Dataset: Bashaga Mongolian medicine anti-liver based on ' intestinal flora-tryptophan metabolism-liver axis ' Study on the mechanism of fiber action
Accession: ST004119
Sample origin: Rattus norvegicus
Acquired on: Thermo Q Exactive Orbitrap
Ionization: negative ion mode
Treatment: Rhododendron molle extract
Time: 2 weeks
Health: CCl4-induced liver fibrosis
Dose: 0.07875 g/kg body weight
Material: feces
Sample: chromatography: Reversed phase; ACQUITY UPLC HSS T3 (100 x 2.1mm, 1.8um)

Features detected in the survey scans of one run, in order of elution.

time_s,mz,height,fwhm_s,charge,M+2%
201,459.169,9.8e4,30,-,-
201,335.081,9.4e4,11,-,-
201,430.114,9.1e4,9,-,-
201,194.905,8.4e4,22,-,-
201,118.932,8.3e4,124,-,-
201,496.266,8.1e4,9,-,-
201,113.925,8.1e4,15,-,-
201,317.070,7.9e4,13,-,-
201,289.129,7.5e4,24,-,-
201,148.039,7.3e4,17,-,-
203,201.076,4.2e5,9,-,-
203,435.206,3.5e5,15,-,-
203,365.127,2.1e5,11,-,-
203,351.148,2.0e5,11,-,-
203,467.065,2.0e5,9,-,-
203,271.082,1.6e5,9,-,-
203,396.130,1.5e5,9,-,-
203,387.123,1.4e5,13,-,-
203,117.054,1.4e5,6,-,-
203,370.881,9.5e4,9,-,-
205,379.176,4.5e5,11,-,-
205,314.107,2.1e5,9,1,-
205,233.139,1.9e5,11,-,-
205,197.118,1.4e5,15,-,-
205,262.071,1.1e5,13,-,-
205,417.158,1.0e5,34,-,-
205,305.115,6.7e4,17,-,-
205,294.098,6.1e4,9,-,-
207,323.117,2.8e5,24,-,-
207,287.096,2.6e5,22,-,-
207,255.087,2.2e5,24,-,-
207,361.141,2.1e5,9,-,-
207,486.253,1.7e5,9,-,-
207,337.096,9.9e4,15,-,-
209,635.272,5.4e5,11,1,-
209,239.096,4.3e5,9,-,-
209,295.122,4.3e5,11,-,-
209,220.061,4.2e5,9,-,-
209,133.065,3.7e5,9,-,-
209,276.018,2.0e5,9,-,-
